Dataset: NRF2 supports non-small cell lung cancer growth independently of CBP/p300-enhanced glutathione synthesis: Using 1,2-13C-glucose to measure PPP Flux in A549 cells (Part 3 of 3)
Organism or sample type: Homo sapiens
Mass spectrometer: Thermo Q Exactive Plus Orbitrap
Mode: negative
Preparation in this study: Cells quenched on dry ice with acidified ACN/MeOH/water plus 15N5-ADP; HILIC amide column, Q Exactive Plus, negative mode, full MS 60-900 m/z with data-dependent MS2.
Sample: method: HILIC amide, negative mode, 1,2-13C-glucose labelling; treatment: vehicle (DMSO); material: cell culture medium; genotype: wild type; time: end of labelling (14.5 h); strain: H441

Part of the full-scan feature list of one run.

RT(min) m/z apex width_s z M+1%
4.29 278.000 5.1e5 3 - -
4.29 370.730 4.2e5 5 3 88
4.29 364.070 3.9e5 3 2 40
4.29 330.032 3.7e5 2 - -
4.29 228.370 3.0e5 4 - -
4.29 418.582 1.7e5 3 - -
4.29 130.991 1.5e5 1 - -
4.29 174.933 1.4e5 8 - -
4.29 327.086 1.2e5 1 - -
4.29 233.978 1.0e5 3 - -
4.29 358.934 8.9e4 4 - -
4.29 136.990 4.1e5 13 - -
4.29 337.906 3.2e5 25 - -
4.29 169.876 3.2e5 1 - -
4.29 398.123 1.9e5 2 - -
4.29 248.846 1.4e5 3 - -
4.29 425.123 1.4e5 2 - -
4.29 282.948 1.4e5 2 - -
4.29 121.040 1.3e5 6 - -
4.29 292.891 1.2e5 2 - -
4.29 85.998 1.1e5 5 - -
4.29 370.868 8.0e4 2 - -
4.29 94.028 7.9e4 2 - -
4.29 216.899 7.8e4 3 - -
4.30 197.048 8.6e4 20 - -
4.30 114.935 7.7e5 6 - -
4.30 174.954 5.8e5 2 - -
4.30 292.946 2.8e5 2 - -
4.30 354.050 2.7e5 2 2 34
4.30 410.049 2.6e5 1 - -
4.30 289.712 2.5e5 1 - -
4.30 421.074 2.4e5 1 2 43
4.30 383.053 1.6e5 3 - -
4.30 350.028 1.6e5 2 - -
4.30 204.520 1.4e5 2 - -
4.30 325.311 9.2e4 3 - -
4.31 169.876 2.9e5 2 - -
4.31 101.980 2.5e5 2 - -
4.31 125.899 1.7e5 2 - -
4.31 62.003 1.1e5 3 - -
4.31 110.023 9.5e4 2 - -
4.31 157.970 2.8e5 1 - -
4.31 195.050 1.5e5 4 - -
4.31 170.045 9.0e4 3 - -
4.31 184.937 9.0e4 6 - -
4.32 140.963 8.9e5 2 - -
4.32 83.024 8.9e5 3 - -
4.32 141.007 4.4e5 1 - -
4.32 148.969 1.6e5 2 - -
4.32 119.946 1.4e5 1 - -
4.32 112.998 1.2e5 2 - -
4.32 249.101 1.2e5 3 - -
4.33 134.046 5.7e5 53 - -
4.33 116.971 1.5e5 5 - -
4.33 129.975 7.1e5 2 - -
4.33 142.241 1.8e5 4 - -
4.33 200.998 7.7e4 1 - -
4.33 154.992 4.6e5 4 - -
4.33 82.002 2.8e5 3 - -
4.33 149.944 2.1e5 3 - -
4.33 139.802 2.0e5 4 - -
4.33 103.955 1.7e5 4 - -
4.33 130.930 1.6e5 1 - -
4.33 266.078 1.1e5 3 - -
4.34 120.015 4.7e5 2 - -
4.34 327.057 4.2e5 3 - -
4.34 222.029 3.4e5 2 - -
4.34 180.041 3.2e5 3 - -
4.34 294.982 2.7e5 3 - -
4.34 117.000 2.0e5 2 - -
4.34 142.995 1.7e5 5 - -
4.34 171.027 1.5e5 3 - -
4.34 281.051 1.5e5 2 - -
4.34 76.969 1.0e5 2 - -
4.34 145.049 3.4e5 3 - -
4.34 122.021 2.6e5 5 - -
4.34 127.995 2.4e5 4 - -
4.34 283.028 2.2e5 6 - -
4.34 323.044 2.1e5 2 - -
4.34 574.993 2.0e5 3 - -
4.34 206.004 1.4e5 3 - -
4.34 61.226 1.2e5 1 - -
4.34 112.945 1.2e5 3 - -
4.35 463.012 8.7e5 4 1 23
4.35 358.994 4.0e5 2 - -
4.35 627.018 1.8e5 3 - -
4.35 85.028 1.7e5 5 - -
4.35 155.031 1.5e5 4 - -
4.35 284.990 1.4e5 6 - -
4.35 346.259 1.3e5 6 - -
4.35 146.027 1.1e5 2 - -
4.35 126.055 9.2e4 2 - -
4.35 537.016 1.0e6 2 1 16
4.35 715.038 5.1e5 1 - -
4.35 276.992 2.9e5 2 - -
4.35 440.998 2.5e5 2 - -
4.35 225.994 2.3e5 1 - -
4.35 523.001 2.1e5 1 - -
4.35 390.001 1.9e5 2 - -
4.35 295.085 1.6e5 2 - -
